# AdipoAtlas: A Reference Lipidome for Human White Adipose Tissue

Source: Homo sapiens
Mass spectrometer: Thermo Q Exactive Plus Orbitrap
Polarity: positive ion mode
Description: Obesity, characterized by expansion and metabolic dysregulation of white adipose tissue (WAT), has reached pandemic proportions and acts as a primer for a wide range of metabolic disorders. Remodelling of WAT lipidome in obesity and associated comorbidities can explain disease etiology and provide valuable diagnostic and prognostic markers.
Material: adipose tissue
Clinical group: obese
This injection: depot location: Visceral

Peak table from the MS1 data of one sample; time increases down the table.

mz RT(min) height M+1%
141.000 15.17 8.3e6 -
214.084 15.17 2.5e6 -
214.096 15.20 2.1e6 -
118.087 15.21 2.4e6 -
100.076 15.22 3.9e6 -
214.084 15.22 2.4e6 -
141.000 15.23 8.1e6 -
149.023 15.25 2.8e6 -
199.189 15.28 2.3e6 -
103.132 15.30 1.1e7 -
144.982 15.37 1.0e7 -
141.000 15.37 8.2e6 -
100.076 15.38 4.3e6 -
149.023 15.38 2.7e6 -
103.956 15.38 2.6e6 -
141.000 15.43 8.3e6 -
146.980 15.45 4.9e6 -
764.676 15.51 2.4e7 50
785.605 15.51 1.0e7 50
159.030 15.51 2.0e6 -
769.631 15.51 1.5e7 52
149.023 15.51 2.6e6 -
212.074 15.52 2.1e6 -
141.000 15.55 8.5e6 -
146.980 15.55 4.5e6 -
103.956 15.59 2.4e6 -
214.085 15.60 2.7e6 -
144.982 15.63 9.7e6 -
149.023 15.64 2.8e6 -
158.027 15.65 2.6e7 -
216.085 15.65 1.5e7 -
141.000 15.65 8.7e6 -
214.085 15.65 2.5e6 -
149.023 15.69 2.5e6 -
100.076 15.70 4.4e6 -
791.695 15.71 1.1e7 -
214.095 15.72 2.4e6 -
792.697 15.74 3.0e6 -
103.956 15.74 2.6e6 -
790.691 15.75 2.2e7 -
795.647 15.75 1.2e7 53
811.621 15.75 8.3e6 52
214.095 15.77 2.4e6 -
144.982 15.78 1.0e7 -
149.023 15.78 2.6e6 -
141.000 15.80 8.4e6 -
214.084 15.80 2.4e6 -
146.980 15.87 4.9e6 -
100.076 15.88 4.4e6 -
158.027 15.95 2.7e7 -
141.000 15.95 8.3e6 -
890.780 15.95 2.7e6 67
149.023 15.95 2.6e6 -
118.087 15.95 2.4e6 -
214.095 15.95 2.1e6 -
103.956 15.96 2.7e6 -
895.736 15.96 2.5e6 60
217.089 15.96 2.0e6 -
144.982 15.96 9.7e6 -
199.189 15.97 2.2e6 -
149.023 16.02 2.6e6 -
198.185 16.03 1.5e7 -
141.000 16.03 7.5e6 -
118.087 16.03 2.2e6 -
214.085 16.04 2.4e6 -
125.986 16.04 1.9e6 -
158.027 16.06 2.7e7 -
103.956 16.06 2.4e6 -
214.085 16.07 2.4e6 -
146.980 16.09 4.8e6 -
149.023 16.10 2.8e6 -
100.076 16.14 4.3e6 -
103.956 16.14 2.6e6 -
752.676 16.15 2.5e6 50
103.956 16.16 2.4e6 -
158.027 16.17 2.5e7 -
118.087 16.18 2.3e6 -
198.185 16.21 1.5e7 -
103.956 16.22 2.5e6 -
158.027 16.23 2.6e7 -
146.980 16.23 4.4e6 -
149.023 16.23 2.6e6 -
212.074 16.23 2.0e6 -
141.000 16.24 8.3e6 -
118.087 16.24 2.4e6 -
199.189 16.26 2.1e6 -
149.023 16.28 2.5e6 -
214.085 16.28 2.4e6 -
158.027 16.31 2.6e7 -
103.956 16.31 2.4e6 -
816.707 16.34 2.8e7 56
821.662 16.34 1.5e7 56
144.982 16.34 1.0e7 -
100.076 16.34 4.1e6 14
149.023 16.34 2.4e6 -
837.636 16.35 1.0e7 56
158.027 16.37 2.3e7 -
149.023 16.37 2.6e6 -
214.084 16.37 2.2e6 -
214.094 16.37 2.0e6 -
103.956 16.38 2.4e6 -
144.982 16.39 9.9e6 -
146.980 16.40 4.6e6 -
141.000 16.42 7.8e6 8
214.095 16.42 2.9e6 10
338.342 16.46 4.5e6 -
214.085 16.46 2.4e6 -
158.027 16.48 2.6e7 -
100.076 16.48 4.4e6 -
144.982 16.50 1.0e7 -
338.342 16.54 4.5e6 -
149.023 16.54 2.6e6 -
198.185 16.56 1.5e7 -
146.980 16.57 4.9e6 -
778.691 16.59 2.5e6 57
100.076 16.60 4.3e6 -
158.027 16.60 2.6e7 7
141.000 16.60 8.1e6 -
103.956 16.60 2.7e6 -
149.023 16.61 2.6e6 -
118.087 16.61 2.3e6 -
212.074 16.62 2.2e6 -
214.085 16.62 2.2e6 -
100.076 16.63 4.3e6 -
198.185 16.65 1.5e7 14
840.707 16.66 2.2e6 -
215.089 16.69 2.5e6 -
214.085 16.69 2.4e6 -
141.000 16.71 7.8e6 -
103.956 16.72 2.5e6 -
103.956 16.76 2.5e6 -
118.087 16.76 2.2e6 -
146.980 16.79 4.6e6 -
843.726 16.80 7.8e6 -
216.085 16.82 1.6e7 -
141.000 16.82 8.3e6 -
214.084 16.82 2.3e6 -
863.652 16.83 6.5e6 61
842.723 16.84 1.3e7 -
847.678 16.84 8.9e6 56
844.729 16.84 2.5e6 -
804.707 16.85 2.3e6 -
141.000 16.85 7.9e6 -
149.023 16.87 2.6e6 -
146.980 16.88 4.6e6 6
100.076 16.88 4.2e6 -
214.085 16.88 2.3e6 -
144.982 16.89 9.8e6 -
677.551 16.90 4.6e6 45
103.956 16.90 2.8e6 -
672.596 16.91 6.5e6 45
149.023 16.92 2.4e6 -
159.011 16.92 2.0e6 -
158.027 16.95 2.6e7 -
149.023 16.96 2.8e6 -
212.074 16.97 2.1e6 -
889.668 16.98 3.9e6 68
874.697 16.98 3.5e6 33
103.956 16.98 2.6e6 -
214.085 16.98 2.2e6 -
873.694 17.01 5.6e6 -
100.076 17.01 4.3e6 -
198.185 17.04 1.5e7 -
761.605 17.04 6.5e6 50
745.631 17.04 1.2e7 51
158.027 17.06 2.5e7 -
740.676 17.08 4.8e7 50
100.076 17.08 4.2e6 -
149.023 17.09 2.3e6 14
141.000 17.10 7.6e6 -
146.980 17.12 4.3e6 -
788.624 17.13 5.6e6 23
103.956 17.13 2.3e6 -
794.723 17.13 2.3e6 63
214.085 17.13 2.1e6 -
158.027 17.14 2.6e7 -
100.076 17.14 4.2e6 -
892.738 17.14 2.2e6 67
214.095 17.14 2.0e6 -
787.621 17.16 1.1e7 -
771.647 17.17 2.1e7 55
198.185 17.20 1.4e7 -
141.000 17.22 7.4e6 -
214.084 17.24 2.0e6 -
146.980 17.28 3.9e6 -
769.700 17.28 3.8e6 -
214.084 17.30 2.1e6 -
820.738 17.33 2.2e6 -
158.027 17.35 2.5e7 -
149.023 17.35 2.4e6 -
215.089 17.35 2.4e6 -
103.956 17.37 2.1e6 -
918.754 17.38 2.2e6 62
214.085 17.40 2.0e6 -
198.185 17.43 1.4e7 -
141.000 17.43 7.6e6 9
158.027 17.43 2.4e7 -
830.722 17.43 2.4e6 59
214.084 17.45 2.2e6 -
149.023 17.46 2.3e6 -
899.709 17.47 3.4e6 63
198.185 17.49 1.4e7 -
141.000 17.49 7.6e6 -
158.027 17.50 2.3e7 -
214.095 17.51 2.1e6 -
149.023 17.52 2.4e6 -
146.980 17.53 4.1e6 -
103.956 17.54 2.2e6 -
214.084 17.57 2.3e6 -
868.738 17.58 1.9e7 57
141.000 17.60 7.3e6 -
215.089 17.60 2.6e6 -
214.095 17.60 2.0e6 -
214.085 17.61 2.1e6 -
103.956 17.62 2.2e6 -
797.662 17.63 2.3e7 53
813.636 17.63 9.5e6 54
144.982 17.63 7.9e6 -
100.076 17.63 4.2e6 -
141.000 17.64 7.3e6 -
894.754 17.68 1.9e7 64
100.076 17.68 4.5e6 -
216.085 17.70 1.4e7 -
896.760 17.70 3.7e6 27
754.691 17.71 3.1e6 -
103.956 17.72 2.1e6 -
198.185 17.73 1.2e7 -
216.085 17.74 1.3e7 -
214.095 17.75 2.0e6 -
216.085 17.77 1.3e7 -
214.084 17.77 2.1e6 -
146.980 17.78 3.1e6 -
846.754 17.79 3.4e6 66
823.678 17.81 2.8e7 57
839.652 17.81 1.2e7 61
158.027 17.81 2.5e7 -
215.089 17.81 2.2e6 -
214.084 17.84 2.3e6 -
198.185 17.88 1.3e7 -
214.084 17.91 2.2e6 -
100.076 17.92 4.3e6 -
880.717 17.92 2.0e6 61
198.185 17.93 1.3e7 -
856.738 17.93 2.6e6 71
842.722 17.94 3.3e6 -
214.095 17.96 2.1e6 -
214.085 17.99 2.0e6 -
918.754 18.01 2.0e6 63
158.027 18.03 2.6e7 -
141.000 18.03 8.0e6 -
158.027 18.07 2.4e7 -
215.089 18.07 2.3e6 -
103.956 18.08 2.0e6 -
214.084 18.10 2.0e6 -
158.027 18.12 2.5e7 -
198.185 18.13 1.3e7 -
146.980 18.14 4.0e6 8
158.027 18.15 2.3e7 -
144.982 18.15 8.0e6 -
754.691 18.18 4.5e6 53
214.095 18.18 2.4e6 -
100.076 18.22 4.3e6 -
216.085 18.24 1.5e7 -
141.000 18.24 8.0e6 -
849.694 18.25 2.2e7 58
865.667 18.26 9.8e6 61
214.084 18.26 2.3e6 -
198.185 18.26 1.4e7 -
103.956 18.26 2.3e6 -
146.980 18.27 3.9e6 -
215.089 18.28 2.9e6 -
780.707 18.29 1.6e7 52
785.662 18.30 2.7e6 -
149.023 18.30 2.4e6 -
141.000 18.31 7.4e6 -
158.027 18.32 2.5e7 -
214.084 18.32 2.2e6 -
103.956 18.35 2.2e6 -
141.000 18.37 7.7e6 -
215.089 18.39 2.1e6 -
149.023 18.40 2.3e6 -
100.076 18.41 4.0e6 -
808.729 18.42 3.1e6 -
811.678 18.42 2.5e6 -
103.956 18.43 2.1e6 -
141.000 18.44 7.6e6 -
103.956 18.45 2.1e6 -
806.723 18.46 1.8e7 56
216.085 18.47 1.3e7 -
215.089 18.47 2.3e6 -
144.982 18.48 7.5e6 -
141.000 18.51 7.2e6 -
100.076 18.51 4.0e6 -
216.085 18.52 1.4e7 -
214.084 18.52 2.6e6 -
847.748 18.54 5.8e6 -
149.023 18.55 2.1e6 -
146.980 18.56 3.7e6 -
214.085 18.56 2.7e6 -
215.089 18.57 2.3e6 -
216.085 18.58 1.3e7 -
214.085 18.63 2.3e6 -
100.076 18.64 4.2e6 -
214.095 18.65 2.4e6 -
216.085 18.69 1.4e7 -
198.185 18.69 1.4e7 -
141.000 18.69 8.1e6 -
925.725 18.70 2.3e6 60
103.956 18.70 2.1e6 -
214.084 18.76 2.2e6 -
118.087 18.76 2.0e6 -
149.023 18.77 2.1e6 -
103.956 18.79 2.1e6 -
338.342 18.81 4.1e6 -
144.982 18.82 8.1e6 -
158.027 18.84 2.8e7 6
141.000 18.84 8.8e6 -
214.095 18.84 2.0e6 -
216.085 18.85 1.5e7 -
868.738 18.85 8.5e6 59
215.089 18.85 2.7e6 -
214.084 18.87 2.4e6 -
832.738 18.88 2.3e7 57
146.980 18.89 3.9e6 -
837.694 18.89 3.6e6 57
899.709 18.89 3.1e6 66
100.076 18.90 4.1e6 -
158.027 18.91 2.5e7 -
894.754 18.92 1.6e7 60
214.095 18.92 2.0e6 -
103.956 18.94 2.2e6 -
214.085 18.95 2.0e6 -
891.683 19.00 9.4e6 56
873.763 19.00 7.9e6 16
875.709 19.01 2.2e7 57
158.027 19.05 2.5e7 -
216.085 19.05 1.4e7 -
141.000 19.05 7.5e6 -
214.084 19.06 2.2e6 -
141.000 19.10 7.0e6 -
100.076 19.11 4.1e6 -
214.085 19.13 2.3e6 -
917.699 19.14 7.3e6 63
901.725 19.15 1.8e7 64
214.095 19.15 2.4e6 -
198.185 19.16 1.3e7 -
214.085 19.16 2.3e6 -
158.027 19.17 2.3e7 -
215.089 19.17 2.3e6 -
216.085 19.18 1.4e7 -
146.980 19.18 3.4e6 -
144.982 19.19 7.3e6 -
214.084 19.21 2.0e6 -
774.666 19.21 3.6e6 -
158.027 19.22 2.4e7 7
773.662 19.24 7.0e6 -
789.636 19.24 2.9e6 50
705.582 19.24 2.3e6 46
141.000 19.26 7.9e6 -
700.627 19.27 2.0e7 50
683.600 19.27 4.3e6 48
100.076 19.27 4.1e6 -
216.085 19.28 1.3e7 -
822.753 19.28 2.2e6 -
214.085 19.28 2.0e6 -
144.982 19.28 6.9e6 -
158.027 19.32 2.3e7 -
216.085 19.32 1.2e7 -
799.678 19.33 2.1e7 53
815.652 19.33 7.5e6 59
495.440 19.33 3.0e6 39
859.757 19.34 8.8e6 33
216.085 19.36 1.2e7 -
102.128 19.38 7.4e7 -
798.735 19.38 3.0e6 16
141.000 19.39 6.7e6 -
102.128 19.40 7.4e7 8
144.982 19.40 6.2e6 -
920.769 19.41 1.8e7 70
521.456 19.42 4.6e6 -
820.778 19.42 2.7e6 65
848.770 19.44 2.7e6 -
522.460 19.45 2.0e6 21
158.027 19.47 2.1e7 -
141.000 19.47 6.6e6 -
214.084 19.47 2.0e6 -
826.697 19.47 1.2e7 -
946.785 19.48 9.8e6 72
841.667 19.50 7.4e6 -
825.693 19.51 2.2e7 -
549.487 19.51 2.8e6 -
821.701 19.51 2.7e6 -
205.182 19.52 2.0e6 -
144.982 19.53 6.2e6 -
948.792 19.53 2.4e6 -
214.084 19.55 1.9e6 -
141.000 19.56 6.2e6 -
103.131 19.56 5.3e6 -
858.754 19.60 1.5e7 -
820.698 19.61 4.7e6 44
